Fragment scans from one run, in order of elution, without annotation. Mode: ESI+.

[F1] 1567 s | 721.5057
|ProductMz|Abund|
|---:|---:|
|327.170|783|
|328.125|754|
|329.160|241|
|453.130|376|
|453.746|201|
|454.279|597|
|467.027|202|
|579.976|619|
|580.512|555|
|593.350|359|
|594.267|999|
|595.283|425|
|673.805|245|
|675.347|408|

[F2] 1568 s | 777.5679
|ProductMz|Abund|
|---:|---:|
|251.741|358|
|314.137|999|
|327.949|348|
|530.371|880|
|533.081|353|
|537.119|539|
|699.142|493|
|714.482|527|
|717.797|763|
|720.554|493|
|721.432|773|
|723.901|460|
|730.546|674|
|736.090|689|

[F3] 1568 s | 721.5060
|ProductMz|Abund|
|---:|---:|
|327.167|460|
|327.904|259|
|453.226|492|
|454.140|612|
|468.157|239|
|579.200|179|
|580.325|379|
|593.206|172|
|593.718|161|
|594.317|999|
|595.201|185|
|595.739|152|
|674.166|141|
|675.911|210|

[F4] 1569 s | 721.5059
|ProductMz|Abund|
|---:|---:|
|327.206|655|
|328.001|526|
|453.375|201|
|454.283|256|
|468.162|223|
|533.772|182|
|536.041|296|
|579.435|269|
|580.357|521|
|594.300|999|
|595.012|198|
|630.625|167|
|662.426|170|
|684.376|169|

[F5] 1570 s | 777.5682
|ProductMz|Abund|
|---:|---:|
|280.243|326|
|456.916|374|
|514.950|511|
|575.277|859|
|661.096|443|
|687.918|614|
|704.008|322|
|712.777|999|
|719.841|406|
|726.363|921|
|730.657|896|
|735.207|631|
|741.745|482|
|751.761|566|

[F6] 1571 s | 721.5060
|ProductMz|Abund|
|---:|---:|
|327.095|512|
|328.144|519|
|453.171|247|
|454.120|661|
|467.296|258|
|468.314|205|
|533.875|232|
|579.369|260|
|580.341|582|
|594.406|999|
|595.387|256|
|614.340|167|
|674.587|187|
|675.732|156|

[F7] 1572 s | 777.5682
|ProductMz|Abund|
|---:|---:|
|297.029|159|
|494.278|247|
|502.499|294|
|652.429|244|
|659.026|155|
|662.927|485|
|673.774|174|
|688.120|471|
|694.720|302|
|709.023|163|
|709.777|177|
|719.123|179|
|730.431|509|
|731.015|999|

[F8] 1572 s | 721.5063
|ProductMz|Abund|
|---:|---:|
|326.945|470|
|328.222|273|
|453.195|343|
|454.259|397|
|467.332|242|
|468.273|310|
|469.219|184|
|534.112|208|
|579.516|172|
|580.492|723|
|581.321|245|
|593.269|397|
|594.281|999|
|596.109|172|

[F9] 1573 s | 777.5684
|ProductMz|Abund|
|---:|---:|
|280.992|999|
|437.094|368|
|540.482|470|
|563.237|264|
|581.319|299|
|644.633|236|
|656.959|873|
|698.239|389|
|709.141|374|
|710.581|209|
|712.675|625|
|730.761|539|
|731.977|442|
|751.204|219|

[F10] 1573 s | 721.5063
|ProductMz|Abund|
|---:|---:|
|327.092|581|
|328.159|311|
|452.985|252|
|454.196|713|
|467.341|260|
|468.134|153|
|469.322|131|
|579.266|253|
|580.380|732|
|581.157|201|
|593.258|161|
|593.837|284|
|594.343|999|
|596.284|133|

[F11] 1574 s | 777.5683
|ProductMz|Abund|
|---:|---:|
|408.983|358|
|537.489|604|
|572.151|999|
|583.785|324|
|623.611|302|
|642.956|317|
|653.197|367|
|694.384|572|
|708.804|599|
|717.399|636|
|718.338|458|
|719.671|575|
|730.623|334|
|748.343|470|

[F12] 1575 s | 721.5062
|ProductMz|Abund|
|---:|---:|
|326.964|926|
|328.150|518|
|454.156|919|
|467.069|102|
|468.168|290|
|533.899|183|
|579.120|228|
|580.446|722|
|582.381|92|
|593.365|379|
|594.380|999|
|595.392|445|
|673.765|97|
|679.425|120|

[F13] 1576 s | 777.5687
|ProductMz|Abund|
|---:|---:|
|399.174|195|
|439.236|214|
|451.453|239|
|477.456|270|
|523.408|305|
|560.127|748|
|628.554|226|
|663.663|207|
|691.973|240|
|702.351|279|
|703.132|256|
|711.342|277|
|730.869|999|
|732.254|556|

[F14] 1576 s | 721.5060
|ProductMz|Abund|
|---:|---:|
|327.002|502|
|328.124|411|
|453.061|292|
|454.320|683|
|468.145|189|
|469.034|200|
|532.107|149|
|533.964|169|
|580.430|853|
|581.526|243|
|593.394|328|
|594.221|999|
|595.212|468|
|663.992|160|

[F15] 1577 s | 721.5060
|ProductMz|Abund|
|---:|---:|
|327.080|725|
|328.224|407|
|328.924|181|
|453.250|776|
|454.197|415|
|467.260|222|
|468.115|255|
|533.932|245|
|580.372|759|
|581.426|197|
|593.451|258|
|594.298|999|
|595.222|498|
|675.265|253|

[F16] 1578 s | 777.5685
|ProductMz|Abund|
|---:|---:|
|519.153|425|
|536.073|264|
|573.011|448|
|594.704|273|
|642.652|256|
|646.732|354|
|685.793|263|
|688.514|375|
|690.302|619|
|708.514|550|
|709.398|324|
|717.692|999|
|731.163|397|
|736.743|291|

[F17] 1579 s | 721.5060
|ProductMz|Abund|
|---:|---:|
|327.177|308|
|328.141|403|
|453.211|277|
|454.141|477|
|455.266|111|
|467.329|107|
|468.203|266|
|534.153|114|
|579.343|227|
|580.410|348|
|593.529|156|
|594.279|999|
|595.278|307|
|674.640|109|

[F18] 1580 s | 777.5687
|ProductMz|Abund|
|---:|---:|
|329.088|233|
|470.172|738|
|526.716|441|
|593.361|387|
|624.597|499|
|640.352|499|
|676.361|222|
|677.592|490|
|708.731|999|
|710.043|500|
|717.414|226|
|729.868|223|
|741.796|250|
|744.358|262|

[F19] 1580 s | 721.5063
|ProductMz|Abund|
|---:|---:|
|327.214|420|
|328.064|289|
|453.242|182|
|454.207|652|
|467.144|181|
|469.273|192|
|535.199|126|
|579.271|242|
|580.268|405|
|593.276|222|
|594.379|999|
|595.311|347|
|674.261|110|
|675.897|206|

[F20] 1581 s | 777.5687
|ProductMz|Abund|
|---:|---:|
|226.982|274|
|248.905|430|
|536.077|296|
|645.459|450|
|663.457|239|
|686.247|423|
|694.469|396|
|695.502|261|
|696.399|473|
|701.255|326|
|730.471|280|
|731.204|370|
|734.532|999|
|735.336|261|

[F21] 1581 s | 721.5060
|ProductMz|Abund|
|---:|---:|
|327.096|622|
|327.997|414|
|453.257|477|
|454.273|663|
|467.201|293|
|468.241|331|
|554.782|219|
|579.280|214|
|580.299|952|
|593.305|315|
|594.198|999|
|595.594|325|
|674.939|168|
|683.661|174|

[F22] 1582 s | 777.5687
|ProductMz|Abund|
|---:|---:|
|410.502|194|
|454.041|370|
|506.418|181|
|535.495|277|
|572.958|172|
|631.946|227|
|640.711|370|
|691.818|232|
|694.837|176|
|708.809|314|
|711.822|283|
|713.001|201|
|731.056|434|
|731.586|999|

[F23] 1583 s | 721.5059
|ProductMz|Abund|
|---:|---:|
|326.971|535|
|328.057|273|
|453.110|301|
|454.301|316|
|467.180|197|
|468.301|156|
|579.283|182|
|580.541|501|
|581.536|115|
|593.359|283|
|594.344|999|
|595.395|207|
|674.558|100|
|675.452|204|

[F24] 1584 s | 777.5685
|ProductMz|Abund|
|---:|---:|
|444.203|506|
|528.370|413|
|580.665|573|
|663.121|667|
|677.129|863|
|694.282|519|
|694.912|963|
|708.604|657|
|709.598|551|
|718.661|597|
|728.518|603|
|730.378|590|
|730.992|999|
|732.770|593|

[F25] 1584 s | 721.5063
|ProductMz|Abund|
|---:|---:|
|327.036|383|
|328.187|324|
|453.135|361|
|454.195|703|
|468.343|281|
|469.266|161|
|534.118|188|
|579.781|205|
|580.403|633|
|593.029|233|
|594.362|999|
|595.268|253|
|596.601|170|
|674.620|296|

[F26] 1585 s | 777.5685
|ProductMz|Abund|
|---:|---:|
|479.451|482|
|492.683|623|
|503.271|999|
|553.490|559|
|576.593|418|
|608.403|502|
|639.371|391|
|657.140|544|
|664.948|402|
|712.820|505|
|731.140|553|
|732.405|600|
|736.378|643|
|736.899|414|

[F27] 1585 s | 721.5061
|ProductMz|Abund|
|---:|---:|
|327.147|632|
|328.111|221|
|453.178|337|
|454.171|515|
|467.117|136|
|468.153|246|
|469.395|110|
|534.042|159|
|579.290|246|
|580.411|537|
|581.290|118|
|593.366|168|
|594.302|999|
|595.416|494|

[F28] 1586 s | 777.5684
|ProductMz|Abund|
|---:|---:|
|258.980|340|
|273.133|760|
|365.016|394|
|371.347|470|
|372.172|270|
|592.753|999|
|666.112|438|
|694.920|387|
|695.514|445|
|710.643|485|
|717.900|283|
|718.813|444|
|731.206|632|
|731.761|385|

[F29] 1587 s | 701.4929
|ProductMz|Abund|
|---:|---:|
|447.208|90|
|457.338|86|
|475.266|74|
|514.019|95|
|574.304|116|
|591.517|98|
|640.587|82|
|657.574|186|
|658.481|91|
|659.239|77|
|665.465|291|
|666.450|187|
|683.431|448|
|701.482|999|

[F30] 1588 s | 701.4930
|ProductMz|Abund|
|---:|---:|
|419.431|149|
|457.118|169|
|475.391|119|
|476.311|193|
|573.361|123|
|574.491|245|
|591.565|339|
|654.998|176|
|657.465|593|
|658.411|178|
|665.494|715|
|666.617|161|
|683.483|999|
|684.452|145|

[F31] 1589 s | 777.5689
|ProductMz|Abund|
|---:|---:|
|504.906|429|
|548.531|799|
|553.512|555|
|590.479|940|
|640.858|999|
|647.256|408|
|695.332|558|
|699.337|537|
|708.933|321|
|712.623|308|
|718.905|512|
|731.863|977|
|732.578|822|
|735.674|429|

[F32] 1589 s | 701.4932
|ProductMz|Abund|
|---:|---:|
|457.074|180|
|518.468|131|
|574.327|143|
|591.557|234|
|617.603|118|
|639.471|98|
|655.119|111|
|655.872|102|
|657.533|356|
|658.559|182|
|659.594|140|
|665.415|372|
|666.340|169|
|683.404|999|

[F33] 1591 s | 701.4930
|ProductMz|Abund|
|---:|---:|
|433.400|127|
|457.191|155|
|514.021|186|
|518.417|147|
|653.758|133|
|655.086|234|
|655.984|178|
|657.526|469|
|658.509|175|
|665.559|459|
|666.471|431|
|683.491|999|
|684.676|160|
|699.638|137|

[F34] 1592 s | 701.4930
|ProductMz|Abund|
|---:|---:|
|475.338|74|
|497.289|86|
|591.436|148|
|639.540|125|
|654.850|79|
|655.509|89|
|657.516|289|
|658.386|83|
|659.550|98|
|665.616|241|
|666.584|106|
|683.511|544|
|684.492|123|
|701.483|999|

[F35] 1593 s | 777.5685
|ProductMz|Abund|
|---:|---:|
|359.891|422|
|385.421|426|
|534.523|999|
|606.402|261|
|660.640|644|
|688.327|426|
|697.616|357|
|709.787|319|
|718.305|515|
|725.700|274|
|731.642|233|
|732.359|886|
|736.807|434|
|748.970|403|

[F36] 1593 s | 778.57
|ProductMz|Abund|
|---:|---:|
|303.293|831|
|371.837|299|
|446.277|290|
|585.821|248|
|604.319|417|
|631.232|340|
|639.307|823|
|688.170|404|
|696.540|278|
|714.816|376|
|718.199|295|
|732.350|795|
|733.087|385|
|733.672|999|

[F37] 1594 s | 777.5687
|ProductMz|Abund|
|---:|---:|
|492.399|364|
|521.335|313|
|597.395|260|
|602.432|377|
|637.657|359|
|659.576|338|
|672.843|231|
|701.064|288|
|702.447|253|
|713.921|386|
|720.704|628|
|730.751|999|
|735.608|861|
|741.647|417|

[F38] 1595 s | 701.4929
|ProductMz|Abund|
|---:|---:|
|457.414|131|
|475.302|301|
|516.048|168|
|574.506|184|
|591.408|139|
|641.541|126|
|654.850|107|
|655.567|228|
|656.457|352|
|657.461|625|
|658.552|130|
|665.473|650|
|666.380|200|
|683.469|999|

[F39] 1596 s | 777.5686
|ProductMz|Abund|
|---:|---:|
|386.342|422|
|386.988|270|
|402.999|445|
|485.426|413|
|493.451|304|
|573.987|317|
|591.311|498|
|632.258|732|
|708.498|369|
|717.425|383|
|730.636|684|
|731.750|585|
|739.882|999|
|750.378|408|

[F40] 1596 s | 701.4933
|ProductMz|Abund|
|---:|---:|
|457.291|212|
|475.526|126|
|516.013|201|
|541.600|115|
|574.348|165|
|591.463|152|
|639.438|123|
|641.589|146|
|655.737|126|
|657.442|312|
|658.548|286|
|665.496|471|
|666.624|278|
|683.382|999|

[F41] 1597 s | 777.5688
|ProductMz|Abund|
|---:|---:|
|523.044|214|
|572.572|999|
|639.147|599|
|650.944|255|
|657.365|226|
|689.920|229|
|690.929|577|
|702.345|341|
|709.087|555|
|719.264|297|
|720.651|443|
|730.171|412|
|730.747|965|
|733.337|304|

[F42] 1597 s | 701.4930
|ProductMz|Abund|
|---:|---:|
|457.422|212|
|458.147|170|
|476.260|155|
|542.250|196|
|591.434|255|
|639.630|152|
|655.136|257|
|655.801|232|
|656.514|198|
|657.554|323|
|658.575|303|
|665.408|501|
|666.400|305|
|683.324|999|

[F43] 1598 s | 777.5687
|ProductMz|Abund|
|---:|---:|
|275.270|433|
|352.884|552|
|394.072|399|
|485.305|552|
|516.323|400|
|589.664|467|
|637.336|532|
|661.000|413|
|664.150|718|
|672.626|567|
|695.321|410|
|730.534|999|
|731.635|845|
|735.540|469|

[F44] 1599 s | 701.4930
|ProductMz|Abund|
|---:|---:|
|457.314|90|
|475.261|197|
|532.340|123|
|591.374|188|
|592.532|136|
|639.542|150|
|655.292|142|
|656.488|258|
|657.517|560|
|658.467|110|
|665.415|435|
|666.315|309|
|683.370|999|
|684.543|181|

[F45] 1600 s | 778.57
|ProductMz|Abund|
|---:|---:|
|340.034|137|
|494.539|147|
|509.981|338|
|517.113|132|
|541.495|152|
|574.781|139|
|662.954|140|
|665.487|147|
|680.014|173|
|732.164|999|
|733.623|394|
|736.903|156|
|745.596|150|
|750.508|147|

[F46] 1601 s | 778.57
|ProductMz|Abund|
|---:|---:|
|593.556|347|
|664.534|222|
|700.031|672|
|700.786|999|
|703.844|267|
|710.719|317|
|717.457|244|
|719.713|696|
|721.381|484|
|725.000|365|
|732.434|256|
|733.348|288|
|733.880|350|
|740.786|238|

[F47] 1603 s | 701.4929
|ProductMz|Abund|
|---:|---:|
|457.357|156|
|574.539|145|
|591.402|189|
|639.473|126|
|640.245|127|
|655.412|189|
|656.318|184|
|657.343|502|
|658.321|136|
|659.278|156|
|665.512|469|
|666.542|344|
|683.450|999|
|684.357|238|

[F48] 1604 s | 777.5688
|ProductMz|Abund|
|---:|---:|
|379.305|440|
|454.010|356|
|550.823|463|
|607.204|397|
|640.614|393|
|658.927|580|
|708.822|413|
|718.234|264|
|721.035|295|
|730.840|368|
|731.858|999|
|733.224|423|
|741.571|511|
|742.185|756|

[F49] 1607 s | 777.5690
|ProductMz|Abund|
|---:|---:|
|250.314|219|
|335.366|174|
|382.239|372|
|480.429|208|
|623.928|215|
|640.361|572|
|668.375|136|
|697.119|171|
|707.988|255|
|714.841|150|
|719.368|205|
|730.864|211|
|735.703|999|
|740.474|332|

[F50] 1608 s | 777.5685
|ProductMz|Abund|
|---:|---:|
|378.975|276|
|495.090|288|
|599.098|363|
|608.929|267|
|640.934|331|
|650.874|560|
|674.395|239|
|694.213|365|
|708.818|567|
|709.581|282|
|711.083|829|
|730.656|999|
|735.743|327|
|740.735|291|

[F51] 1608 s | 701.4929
|ProductMz|Abund|
|---:|---:|
|457.394|141|
|519.240|111|
|574.322|135|
|591.550|198|
|592.348|180|
|632.897|102|
|656.593|152|
|657.516|512|
|658.455|181|
|665.537|394|
|666.502|260|
|681.445|107|
|683.413|999|
|684.548|262|

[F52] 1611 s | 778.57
|ProductMz|Abund|
|---:|---:|
|376.084|907|
|419.286|730|
|479.325|503|
|539.144|476|
|557.591|477|
|574.666|648|
|675.332|429|
|689.396|997|
|702.388|578|
|731.271|741|
|732.271|538|
|733.508|999|
|741.363|469|
|742.924|523|

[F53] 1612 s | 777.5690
|ProductMz|Abund|
|---:|---:|
|578.708|333|
|583.939|386|
|590.509|786|
|608.673|402|
|640.872|803|
|645.827|360|
|649.908|857|
|653.399|455|
|692.617|818|
|708.202|372|
|730.196|460|
|731.561|358|
|736.572|999|
|740.083|832|

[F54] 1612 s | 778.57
|ProductMz|Abund|
|---:|---:|
|378.139|530|
|393.159|575|
|566.904|362|
|594.407|364|
|605.821|672|
|678.306|543|
|686.237|702|
|712.156|840|
|719.482|490|
|732.608|999|
|733.384|377|
|733.995|349|
|736.893|381|
|757.916|403|

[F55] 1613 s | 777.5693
|ProductMz|Abund|
|---:|---:|
|269.951|355|
|550.339|543|
|585.147|378|
|633.825|458|
|640.877|379|
|642.454|999|
|644.542|686|
|679.948|519|
|681.364|517|
|682.987|371|
|696.168|507|
|731.035|733|
|738.466|596|
|741.776|386|

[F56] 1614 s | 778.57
|ProductMz|Abund|
|---:|---:|
|419.314|467|
|509.700|233|
|541.202|193|
|578.584|180|
|641.774|177|
|697.072|166|
|701.770|269|
|715.118|186|
|730.609|189|
|732.121|546|
|733.296|999|
|742.253|185|
|749.580|312|
|750.698|185|

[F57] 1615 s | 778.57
|ProductMz|Abund|
|---:|---:|
|379.262|261|
|455.313|303|
|528.413|451|
|542.406|288|
|599.321|454|
|643.231|601|
|659.439|582|
|701.493|574|
|713.541|252|
|719.457|596|
|731.427|999|
|732.287|970|
|733.707|526|
|736.344|310|

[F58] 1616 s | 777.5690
|ProductMz|Abund|
|---:|---:|
|353.661|333|
|383.089|311|
|611.514|535|
|612.565|339|
|640.614|402|
|657.759|482|
|684.368|368|
|693.151|407|
|694.453|365|
|708.686|440|
|718.988|498|
|730.904|383|
|731.696|999|
|738.508|500|

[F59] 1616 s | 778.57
|ProductMz|Abund|
|---:|---:|
|421.125|316|
|481.536|243|
|562.326|163|
|564.010|162|
|707.430|188|
|710.538|497|
|720.751|221|
|731.292|381|
|732.328|999|
|733.318|601|
|737.479|176|
|741.916|229|
|742.755|241|
|743.861|618|

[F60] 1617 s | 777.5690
|ProductMz|Abund|
|---:|---:|
|645.004|230|
|663.076|773|
|694.019|386|
|705.744|229|
|709.442|315|
|712.624|224|
|716.122|250|
|718.852|637|
|730.447|539|
|731.507|999|
|732.596|488|
|735.288|256|
|741.470|569|
|742.320|545|

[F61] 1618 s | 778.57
|ProductMz|Abund|
|---:|---:|
|296.887|329|
|300.947|206|
|432.163|318|
|523.728|227|
|655.363|255|
|656.801|287|
|662.920|165|
|681.400|355|
|709.170|255|
|731.079|183|
|731.807|615|
|732.469|360|
|733.584|999|
|741.871|386|

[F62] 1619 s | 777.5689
|ProductMz|Abund|
|---:|---:|
|502.887|457|
|529.336|558|
|535.070|390|
|535.999|999|
|602.199|252|
|607.369|247|
|626.872|468|
|661.226|384|
|710.494|340|
|717.431|349|
|719.204|298|
|725.733|610|
|733.719|528|
|741.782|553|

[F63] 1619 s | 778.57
|ProductMz|Abund|
|---:|---:|
|325.152|600|
|399.083|280|
|409.358|208|
|544.699|227|
|591.950|260|
|592.707|229|
|609.090|211|
|658.339|429|
|658.993|211|
|691.372|235|
|716.734|235|
|718.287|257|
|733.472|999|
|735.829|224|

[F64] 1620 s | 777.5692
|ProductMz|Abund|
|---:|---:|
|375.226|319|
|519.174|345|
|540.240|497|
|589.428|542|
|595.337|323|
|606.502|292|
|657.913|284|
|664.658|505|
|693.443|248|
|718.499|515|
|719.369|607|
|731.450|999|
|732.416|374|
|745.081|239|

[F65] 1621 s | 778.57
|ProductMz|Abund|
|---:|---:|
|337.226|290|
|367.376|338|
|433.053|371|
|534.563|352|
|564.158|321|
|634.154|424|
|664.569|453|
|701.756|314|
|703.563|461|
|712.370|372|
|719.355|999|
|731.441|518|
|732.726|336|
|733.363|613|

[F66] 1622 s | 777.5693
|ProductMz|Abund|
|---:|---:|
|514.680|635|
|522.025|999|
|536.020|596|
|605.380|854|
|641.030|367|
|651.625|390|
|657.561|485|
|695.572|593|
|696.367|904|
|708.699|519|
|718.620|367|
|730.756|753|
|731.568|673|
|740.715|985|

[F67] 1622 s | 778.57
|ProductMz|Abund|
|---:|---:|
|287.338|225|
|320.074|404|
|464.754|320|
|495.181|224|
|537.337|260|
|659.372|205|
|707.500|185|
|717.606|245|
|723.187|445|
|733.597|999|
|735.291|205|
|736.903|340|
|737.716|379|
|739.069|527|

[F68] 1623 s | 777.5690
|ProductMz|Abund|
|---:|---:|
|411.299|457|
|472.972|276|
|536.006|512|
|566.573|484|
|598.479|369|
|608.285|281|
|609.372|238|
|647.889|417|
|650.410|294|
|659.669|579|
|709.992|431|
|731.829|999|
|734.650|276|
|741.442|262|

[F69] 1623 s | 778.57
|ProductMz|Abund|
|---:|---:|
|259.870|218|
|453.262|253|
|616.013|381|
|642.218|381|
|660.767|353|
|664.215|239|
|666.785|370|
|691.273|222|
|708.148|354|
|709.490|239|
|717.132|407|
|731.829|240|
|733.753|999|
|735.494|690|

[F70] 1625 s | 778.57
|ProductMz|Abund|
|---:|---:|
|313.235|324|
|318.282|182|
|378.770|268|
|539.557|243|
|547.825|189|
|615.036|239|
|661.942|278|
|686.074|233|
|703.798|307|
|719.602|309|
|730.912|334|
|731.844|271|
|733.708|999|
|737.226|326|

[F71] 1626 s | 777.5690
|ProductMz|Abund|
|---:|---:|
|250.949|179|
|413.030|297|
|429.228|353|
|430.088|255|
|634.551|262|
|641.901|335|
|683.299|167|
|692.559|349|
|699.823|400|
|730.667|865|
|731.488|314|
|732.681|999|
|738.697|203|
|740.825|238|

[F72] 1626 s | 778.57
|ProductMz|Abund|
|---:|---:|
|401.797|718|
|403.154|544|
|524.253|702|
|539.338|566|
|592.256|544|
|627.268|675|
|650.633|437|
|651.425|323|
|668.446|405|
|722.417|999|
|726.299|588|
|731.029|395|
|731.752|460|
|746.236|331|

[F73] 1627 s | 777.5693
|ProductMz|Abund|
|---:|---:|
|293.263|230|
|533.866|158|
|556.726|389|
|559.400|229|
|565.256|278|
|571.799|338|
|619.310|219|
|692.531|301|
|717.358|255|
|729.725|217|
|730.814|999|
|735.015|287|
|741.780|201|
|759.072|433|

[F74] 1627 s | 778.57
|ProductMz|Abund|
|---:|---:|
|468.235|566|
|489.072|294|
|499.156|264|
|549.068|317|
|641.671|227|
|643.047|364|
|644.122|207|
|652.924|230|
|661.866|238|
|719.637|314|
|731.766|999|
|733.654|241|
|742.812|280|
|749.763|309|

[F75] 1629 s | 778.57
|ProductMz|Abund|
|---:|---:|
|574.829|377|
|594.399|258|
|651.503|216|
|660.918|190|
|691.108|200|
|705.446|269|
|710.374|252|
|719.078|301|
|721.441|224|
|730.786|206|
|732.052|999|
|733.218|661|
|741.419|339|
|742.288|616|

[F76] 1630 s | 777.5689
|ProductMz|Abund|
|---:|---:|
|437.682|390|
|520.415|327|
|583.871|777|
|590.863|342|
|649.823|500|
|657.153|413|
|694.400|390|
|702.118|495|
|703.018|752|
|708.759|466|
|730.905|999|
|736.742|565|
|740.638|913|
|741.607|907|

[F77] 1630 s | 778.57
|ProductMz|Abund|
|---:|---:|
|433.743|275|
|449.058|999|
|462.824|559|
|586.989|381|
|620.183|430|
|643.281|241|
|653.004|965|
|701.407|500|
|710.457|541|
|719.151|385|
|721.146|519|
|732.293|881|
|733.630|358|
|742.415|790|

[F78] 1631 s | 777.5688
|ProductMz|Abund|
|---:|---:|
|519.387|416|
|634.406|567|
|640.774|617|
|642.940|291|
|701.409|263|
|702.253|539|
|703.595|539|
|708.649|298|
|709.572|277|
|710.178|331|
|717.341|546|
|718.059|357|
|730.502|411|
|735.574|999|

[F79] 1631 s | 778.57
|ProductMz|Abund|
|---:|---:|
|252.030|290|
|422.888|328|
|593.257|426|
|641.872|335|
|651.350|323|
|705.210|271|
|714.037|999|
|717.427|317|
|719.539|531|
|721.137|458|
|731.339|370|
|732.232|623|
|737.383|813|
|749.222|341|

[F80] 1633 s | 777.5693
|ProductMz|Abund|
|---:|---:|
|385.278|248|
|421.417|160|
|423.344|205|
|544.089|330|
|592.507|203|
|593.768|284|
|662.174|198|
|673.203|180|
|695.502|263|
|730.204|669|
|731.147|727|
|732.734|247|
|740.677|999|
|741.413|466|

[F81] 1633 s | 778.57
|ProductMz|Abund|
|---:|---:|
|261.303|350|
|355.317|220|
|639.289|210|
|659.184|450|
|660.421|202|
|696.230|366|
|697.400|418|
|709.680|324|
|710.376|999|
|721.497|235|
|731.289|190|
|733.541|660|
|741.523|383|
|742.623|212|

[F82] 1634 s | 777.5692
|ProductMz|Abund|
|---:|---:|
|346.289|289|
|468.912|346|
|591.064|231|
|594.024|331|
|638.904|241|
|640.826|309|
|680.414|363|
|704.598|450|
|709.059|293|
|717.839|320|
|719.625|598|
|730.194|999|
|734.983|456|
|741.393|670|

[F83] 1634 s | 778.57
|ProductMz|Abund|
|---:|---:|
|319.083|242|
|414.831|246|
|495.179|424|
|626.905|857|
|631.933|376|
|661.569|999|
|664.403|507|
|685.979|588|
|701.484|284|
|714.731|412|
|717.472|364|
|719.438|504|
|731.281|333|
|737.341|434|

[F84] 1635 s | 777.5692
|ProductMz|Abund|
|---:|---:|
|485.342|232|
|533.725|865|
|571.763|279|
|632.066|500|
|642.370|340|
|664.295|528|
|702.764|543|
|717.485|572|
|718.523|223|
|727.418|855|
|730.227|459|
|730.883|526|
|731.706|259|
|742.168|999|

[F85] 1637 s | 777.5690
|ProductMz|Abund|
|---:|---:|
|370.810|489|
|582.730|466|
|622.400|822|
|662.281|344|
|672.180|470|
|691.343|544|
|694.728|968|
|700.447|725|
|702.305|509|
|717.231|841|
|730.840|999|
|738.079|341|
|743.348|546|
|749.828|782|

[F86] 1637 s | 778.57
|ProductMz|Abund|
|---:|---:|
|557.734|364|
|563.277|324|
|624.405|379|
|626.363|363|
|660.247|417|
|697.485|758|
|706.404|417|
|711.012|633|
|714.973|436|
|731.978|803|
|732.589|790|
|733.426|581|
|740.799|999|
|742.648|911|

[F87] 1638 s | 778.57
|ProductMz|Abund|
|---:|---:|
|285.770|598|
|405.381|744|
|573.850|578|
|576.288|761|
|591.039|779|
|595.041|682|
|659.414|714|
|661.491|999|
|663.159|489|
|709.800|646|
|720.494|942|
|732.122|693|
|736.782|505|
|742.538|976|

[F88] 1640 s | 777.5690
|ProductMz|Abund|
|---:|---:|
|503.337|208|
|504.668|224|
|512.056|335|
|514.808|280|
|562.809|364|
|573.930|499|
|617.288|220|
|652.810|312|
|656.306|692|
|664.238|276|
|675.669|319|
|709.534|999|
|730.319|284|
|740.957|600|

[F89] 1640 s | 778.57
|ProductMz|Abund|
|---:|---:|
|317.911|511|
|468.911|441|
|593.345|311|
|641.410|276|
|646.759|351|
|692.466|579|
|713.769|282|
|717.817|999|
|731.842|447|
|732.709|566|
|733.337|445|
|741.703|255|
|743.762|311|
|750.979|535|

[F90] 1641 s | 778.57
|ProductMz|Abund|
|---:|---:|
|255.279|260|
|521.120|289|
|661.417|286|
|662.382|476|
|664.474|350|
|690.808|362|
|695.408|286|
|702.387|444|
|702.944|862|
|709.646|316|
|715.147|312|
|721.401|504|
|731.961|999|
|732.623|253|

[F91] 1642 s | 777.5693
|ProductMz|Abund|
|---:|---:|
|475.295|354|
|520.971|414|
|546.643|218|
|574.054|332|
|647.230|194|
|702.908|333|
|703.497|186|
|707.481|207|
|708.809|236|
|718.656|202|
|719.234|365|
|730.650|999|
|737.345|236|
|741.961|202|

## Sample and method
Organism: Thalassiosira pseudonana
Acquired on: Thermo Scientific LTQ FT Ultra
Study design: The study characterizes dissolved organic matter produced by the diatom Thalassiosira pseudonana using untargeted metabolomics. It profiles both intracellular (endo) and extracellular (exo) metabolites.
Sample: extract: 90:10 water:acetonitrile; method: reverse phase LC, LTQ FT Ultra, ESI positive
Data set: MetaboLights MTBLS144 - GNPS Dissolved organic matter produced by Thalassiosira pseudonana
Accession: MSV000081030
